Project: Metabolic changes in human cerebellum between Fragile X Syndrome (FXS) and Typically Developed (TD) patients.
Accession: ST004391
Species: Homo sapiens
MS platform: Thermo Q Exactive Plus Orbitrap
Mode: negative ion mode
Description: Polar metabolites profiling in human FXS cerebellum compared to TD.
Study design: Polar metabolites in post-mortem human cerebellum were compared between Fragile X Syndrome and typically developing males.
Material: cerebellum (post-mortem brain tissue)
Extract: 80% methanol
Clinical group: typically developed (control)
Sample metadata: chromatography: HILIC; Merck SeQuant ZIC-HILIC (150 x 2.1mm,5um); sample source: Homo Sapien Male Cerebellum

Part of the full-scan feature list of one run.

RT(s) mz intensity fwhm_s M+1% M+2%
347 172.062 5.6e4 7 - -
347 125.035 5.4e4 9 - -
347 221.974 5.3e4 10 - -
347 166.061 5.3e4 7 - -
347 173.046 5.2e4 7 - -
347 111.055 5.2e4 6 - -
347 152.045 5.0e4 4 - -
347 100.039 4.6e4 35 - -
347 269.024 4.5e4 16 - -
347 225.089 4.5e4 6 - -
347 165.077 4.3e4 6 - -
347 219.992 4.1e4 20 - -
347 228.089 4.0e4 4 - -
347 113.034 3.8e4 19 - -
347 108.056 3.7e4 6 - -
347 160.051 3.7e4 6 - -
347 110.024 3.6e4 45 - -
347 200.093 3.4e4 6 - -
347 183.066 3.3e4 6 - -
347 132.922 3.3e4 15 - -
347 319.077 3.3e4 7 - -
347 138.019 3.2e4 35 - -
347 139.050 2.9e4 6 - -
347 138.030 2.7e4 9 - -
347 137.891 2.7e4 10 - -
347 230.105 2.6e4 3 - -
347 123.019 2.6e4 9 - -
347 152.071 2.4e4 38 - -
347 100.003 2.4e4 7 - -
347 243.100 2.3e4 6 - -
347 225.064 7.6e4 12 12 -
349 241.038 3.2e4 12 10 -
349 277.013 3.5e4 15 - -
349 414.171 2.7e4 12 25 -
350 100.984 1.3e5 16 - -
350 116.923 3.3e4 9 - -
350 218.969 2.7e4 16 - -
350 185.056 2.6e4 7 - -
351 187.072 1.2e5 13 - -
351 123.044 1.0e5 48 - -
351 126.019 4.1e4 16 - -
351 286.998 3.6e4 11 - -
351 94.029 3.3e4 22 - -
353 161.893 7.1e4 221 - -
354 124.990 1.6e5 4 - -
354 199.072 5.8e4 15 - -
354 147.067 4.6e4 9 - -
354 159.077 4.3e4 15 - -
354 110.035 4.2e4 10 - -
354 177.077 4.2e4 9 - -
354 111.055 4.2e4 9 - -
354 134.071 3.9e4 9 - -
354 216.089 3.1e4 9 - -
354 291.959 3.0e4 10 - -
354 144.915 2.4e4 9 - -
354 217.854 2.3e4 26 - -
356 144.029 7.8e4 13 - -
356 95.984 4.2e4 122 - -
357 121.028 2.2e5 13 11 -
357 91.029 8.3e4 6 - -
357 116.034 5.7e4 18 - -
357 151.016 3.0e4 12 - -
359 120.065 1.4e5 55 - -
359 210.090 6.9e4 13 - -
359 272.091 4.4e4 13 - -
359 108.019 3.7e4 9 - -
359 189.077 3.5e4 9 - -
359 231.023 3.2e4 11 - -
359 340.796 2.8e4 32 - -
360 90.932 2.2e5 48 - -
360 85.998 5.2e4 4 - -
360 147.048 5.0e4 13 - -
360 248.971 3.5e4 17 - -
360 227.960 2.5e4 4 - -
360 156.066 2.4e4 6 - -
360 82.953 2.3e4 22 - -
362 245.971 1.3e5 12 - -
362 209.969 8.9e4 12 - -
362 139.006 2.8e4 33 - -
363 90.922 1.3e5 184 - -
363 220.976 5.0e4 11 - -
363 224.916 3.2e4 10 - -
363 190.848 2.3e4 28 - -
363 94.029 2.3e4 6 - -
365 288.966 7.1e4 10 15 -
365 346.082 4.3e4 7 6 -
365 122.966 3.1e4 48 - -
365 136.918 2.6e4 41 - -
366 338.019 5.1e4 13 18 -
366 190.858 3.3e4 26 - -
366 203.067 3.1e4 7 - -
366 200.895 2.8e4 20 - -
366 147.027 2.8e4 19 - -
366 194.876 2.5e4 18 - -
368 121.028 2.2e5 16 - -
368 133.991 1.9e5 10 - -
368 158.892 6.7e4 227 - -
368 206.046 6.2e4 67 - -
368 116.931 3.5e4 44 - -
368 158.045 3.3e4 9 - -
368 122.035 2.9e4 12 - -
368 137.891 2.5e4 19 - -
368 336.105 2.2e4 15 - -
369 138.909 4.8e4 66 - -
369 250.037 2.4e4 16 - -
370 221.066 2.0e5 12 10 -
370 262.987 6.1e4 9 - -
370 116.923 3.6e4 6 - -
370 182.854 2.8e4 12 - -
372 92.928 1.1e5 79 - -
372 189.087 6.5e4 18 - -
372 116.932 3.9e4 54 - -
372 204.913 3.2e4 57 - -
372 214.898 2.4e4 18 - -
372 94.925 2.3e4 26 - -
373 118.926 1.5e5 246 - -
373 113.023 3.6e4 28 - -
375 243.062 1.7e5 13 10 -
375 116.958 5.0e4 168 - -
375 156.920 4.0e4 42 - -
375 97.028 2.7e4 7 - -
375 207.139 2.5e4 19 - -
375 94.992 2.4e4 32 - -
376 144.974 3.7e4 144 - -
378 116.070 2.1e5 6 - -
378 107.035 1.9e5 25 - -
378 109.040 1.8e5 47 - -
378 185.092 9.7e4 16 - -
378 91.029 6.9e4 7 - -
378 121.051 4.3e4 10 - -
378 134.035 4.1e4 10 - -
378 259.130 2.8e4 13 - -
379 100.984 1.6e5 19 - -
379 165.076 7.1e4 10 - -
379 92.024 4.8e4 20 - -
379 224.956 3.2e4 12 - -
379 124.050 2.6e4 7 - -
379 94.029 2.5e4 48 - -
379 165.004 2.3e4 19 - -
381 91.021 2.1e5 16 - -
381 268.962 5.5e4 13 - -
381 116.924 2.9e4 6 - -
381 113.034 2.5e4 44 - -
382 340.070 3.2e4 11 - -
382 138.019 3.0e4 18 - -
382 224.946 3.0e4 13 - -
382 172.105 2.4e4 23 - -
382 215.025 2.3e4 15 - -
384 325.042 1.7e5 10 14 -
384 248.957 1.0e5 13 - -
384 303.060 7.9e4 10 11 -
384 290.944 7.9e4 14 17 -
384 108.019 7.4e4 16 - -
384 213.000 7.0e4 13 - -
384 252.950 4.9e4 13 - -
384 362.114 4.4e4 12 - -
384 228.974 3.1e4 10 - -
384 341.016 3.8e4 9 - -
385 121.028 2.1e5 4 - -
385 173.007 2.1e5 16 - -
385 251.951 1.5e5 13 16 -
385 152.022 1.3e5 15 - -
385 296.074 2.7e4 10 - -
385 491.234 2.5e4 13 35 -
385 463.203 3.7e4 12 26 -
387 236.004 1.5e5 18 - -
387 143.915 1.5e5 79 - -
387 286.026 4.9e4 13 - -
387 188.981 4.7e4 15 - -
387 477.218 4.7e4 14 27 -
387 120.056 4.4e4 32 - -
387 122.024 3.0e4 57 - -
387 147.067 2.9e4 10 - -
387 235.987 2.8e4 11 - -
388 99.925 1.0e5 34 - -
388 140.071 5.1e4 175 - -
388 368.031 2.9e4 10 15 -
388 175.062 2.5e4 10 - -
388 233.992 5.1e4 13 - -
390 190.001 8.3e4 13 - -
390 215.997 6.7e4 13 - -
390 164.895 6.2e4 253 - -
390 289.071 4.2e4 10 7 33
390 173.056 3.4e4 13 - -
390 172.006 3.3e4 13 - -
390 191.997 3.2e4 12 - -
390 134.035 3.1e4 17 - -
390 107.024 2.6e4 7 - -
390 190.999 2.5e4 13 - -
390 122.035 2.4e4 10 - -
391 82.028 4.6e4 19 - -
391 174.977 2.5e4 6 - -
392 97.028 3.2e4 12 - -
392 252.921 3.0e4 10 - -
392 111.044 2.3e4 85 - -
395 215.103 4.5e4 23 - -
397 110.024 3.0e4 31 - -
397 258.182 2.9e4 23 - -
397 200.895 2.7e4 7 - -
397 214.898 2.5e4 16 - -
397 162.960 2.4e4 9 - -
398 136.051 4.4e4 25 - -
398 282.085 4.3e4 16 - -
398 105.045 3.0e4 12 - -
398 166.957 2.3e4 9 - -
401 116.923 3.4e4 12 - -
401 255.019 2.6e4 32 - -
403 199.033 2.8e4 9 - -
404 115.039 1.3e5 141 - -
404 285.039 5.1e4 10 - -
404 269.024 3.2e4 19 - -
404 93.000 3.0e4 69 - -
404 187.986 2.4e4 9 - -
404 183.102 2.3e4 7 - -
404 106.917 2.3e4 20 - -
404 253.031 2.3e4 15 - -
404 355.188 2.6e4 18 - -
406 100.932 1.5e5 13 - -
406 115.920 9.9e4 32 - -
406 219.098 4.7e4 23 - -
406 231.976 4.6e4 13 - -
406 112.039 3.8e4 76 - -
406 213.981 3.1e4 9 - -
406 189.077 2.5e4 16 - -
406 99.044 2.4e4 86 - -
407 120.065 1.3e5 39 - -
407 183.138 2.5e4 16 - -
408 91.021 2.0e5 22 - -
408 227.103 5.2e4 10 7 -
408 351.050 4.2e4 10 10 45
408 91.029 3.7e4 7 - -
408 220.147 3.2e4 11 - -
409 245.114 1.3e5 16 17 -
410 179.055 1.1e5 10 - -
410 265.044 9.8e4 9 16 -
410 99.925 9.7e4 14 - -
410 145.061 4.6e4 17 - -
410 204.087 4.3e4 9 - -
410 279.099 3.9e4 12 - -
410 72.008 3.4e4 82 - -
410 255.992 3.2e4 11 - -
410 413.137 2.4e4 15 - -
410 142.998 2.2e4 16 - -
410 383.123 1.6e5 7 18 -
410 328.017 5.1e4 28 36 -
410 276.983 2.8e4 9 - -
411 105.018 2.0e5 12 - -
411 236.002 1.9e5 7 - -
411 279.992 1.2e5 7 - -
411 149.045 1.0e5 12 - -
411 391.155 1.0e5 11 20 5
411 217.991 9.6e4 12 - -
411 187.108 8.6e4 12 - -
411 259.130 7.4e4 15 - -
411 399.097 5.2e4 9 18 -
411 219.992 4.2e4 25 - -
411 273.077 3.8e4 12 - -
411 405.105 3.8e4 10 20 -
411 417.061 3.6e4 10 - -
411 258.015 3.5e4 16 - -
411 116.923 3.5e4 10 - -
411 332.136 3.4e4 8 - -
411 163.039 3.4e4 15 - -
411 421.079 3.2e4 10 - -
411 199.097 2.7e4 52 - -
411 272.884 2.7e4 32 - -
411 364.970 2.4e4 7 - -
412 319.985 6.4e4 12 - -
413 218.022 8.9e4 16 - -
413 253.997 7.7e4 12 11 -
413 297.987 5.4e4 12 7 38
413 192.911 4.5e4 47 - -
413 233.984 4.1e4 10 - -
413 214.056 3.9e4 13 - -
413 404.105 3.7e4 12 - -
413 249.981 3.7e4 9 - -
413 251.986 3.4e4 9 - -
413 107.049 3.0e4 89 - -
413 173.042 2.8e4 9 - -
413 116.924 2.5e4 7 - -
414 91.021 2.2e5 38 - -
414 115.039 1.4e5 36 - -
414 195.905 1.3e5 64 - -
414 123.044 1.1e5 44 - -
414 242.873 7.5e4 137 - -
414 297.977 5.8e4 10 - -
414 222.044 4.0e4 13 - -
414 220.101 3.2e4 13 - -
414 139.006 3.2e4 36 - -
414 285.073 2.3e4 9 - -
414 242.041 6.7e4 15 - -
416 238.870 1.2e5 148 - -
416 196.903 3.6e4 42 - -
416 216.099 3.2e4 17 - -
416 308.956 2.5e4 26 - -
417 234.872 1.2e5 110 - -
417 236.870 7.2e4 146 - -
417 116.932 3.8e4 33 - -
419 92.928 1.2e5 23 - -
419 283.069 7.8e4 10 10 -
419 122.032 2.9e4 89 - -
419 308.013 2.4e4 17 - -
420 228.099 6.5e4 11 6 -
422 136.050 3.9e4 16 - -
422 116.923 3.2e4 7 - -
422 194.876 2.5e4 15 - -
422 125.060 2.4e4 19 - -
423 90.922 9.8e4 31 - -
423 206.046 6.5e4 34 - -
423 205.028 2.6e4 9 - -
424 131.034 8.7e4 6 - -
424 134.035 7.0e4 7 - -
424 122.966 2.9e4 38 - -
424 149.046 2.8e4 6 - -
424 111.055 2.7e4 16 - -
424 123.019 2.3e4 6 - -
426 84.008 1.9e5 32 - -
426 175.072 6.8e4 29 - -
426 338.019 6.0e4 10 - -
426 214.898 2.6e4 28 - -
426 302.022 2.3e4 28 - -
427 83.013 2.5e4 16 - -
427 207.139 2.4e4 34 - -
429 122.024 3.1e4 76 - -
429 151.039 2.9e4 124 - -
429 206.030 2.9e4 39 - -
429 168.102 2.8e4 26 - -
430 222.098 2.0e5 9 - -
430 101.023 1.8e5 16 - -
430 356.120 3.3e4 7 9 -
430 160.097 2.7e4 9 - -
430 74.991 2.3e4 22 - -
432 220.007 1.1e5 10 - -
432 217.952 4.7e4 12 - -
432 116.923 3.7e4 13 - -
432 327.057 3.6e4 10 25 -
432 141.016 2.7e4 12 - -
432 172.954 2.5e4 12 - -
433 383.115 1.1e5 10 19 4
433 205.082 6.2e4 17 - -
433 287.052 3.5e4 10 - -
433 141.055 2.4e4 6 - -
433 246.110 2.7e4 16 - -
435 146.024 2.2e5 7 - -
435 148.051 2.1e5 6 - -
435 91.029 1.9e5 6 - -
435 136.050 1.8e5 6 - -
435 131.035 1.6e5 6 - -
435 120.056 1.6e5 6 - -
435 122.035 1.6e5 6 - -
435 163.062 1.5e5 6 - -
435 134.035 1.5e5 6 - -
435 82.029 1.4e5 6 - -
435 92.024 1.4e5 6 - -
435 157.051 1.4e5 6 - -
435 171.067 1.3e5 6 - -
435 121.051 1.3e5 6 - -
435 123.055 1.3e5 6 - -
435 159.067 1.2e5 6 - -
435 150.066 1.2e5 6 - -
435 124.051 1.1e5 6 - -
435 133.051 1.0e5 6 - -
435 186.078 1.0e5 6 - -
435 105.045 9.6e4 6 - -
435 147.067 9.5e4 6 - -
435 130.040 9.4e4 7 - -
435 108.019 9.3e4 6 - -
435 162.066 9.3e4 6 - -
435 189.077 9.0e4 6 - -
435 81.044 8.8e4 7 - -
435 99.019 8.7e4 10 - -
435 172.062 8.1e4 6 - -
435 278.982 7.2e4 13 13 -
435 95.024 7.1e4 7 - -
435 234.955 6.3e4 10 - -
435 125.035 5.7e4 6 - -
435 253.093 5.3e4 13 - -
435 113.034 4.7e4 6 - -
435 116.024 4.3e4 6 - -
435 137.035 4.3e4 7 - -
435 173.046 4.0e4 9 - -
435 184.062 3.9e4 10 - -
435 146.071 3.6e4 6 - -
435 97.028 3.5e4 32 - -
435 242.115 3.5e4 14 - -
435 201.077 3.4e4 6 - -
435 228.089 3.0e4 4 - -
435 225.089 2.9e4 4 - -
435 243.100 2.7e4 3 - -
435 255.100 2.6e4 4 - -
435 230.105 2.6e4 4 - -
435 173.092 2.3e4 6 - -
436 146.965 2.1e5 6 - -
436 171.077 1.1e5 16 - -
436 242.052 8.2e4 13 - -
436 136.918 3.4e4 60 - -
436 152.995 3.2e4 10 - -
436 182.031 3.1e4 10 - -
436 267.947 2.4e4 7 11 -
436 266.947 1.8e5 9 - -
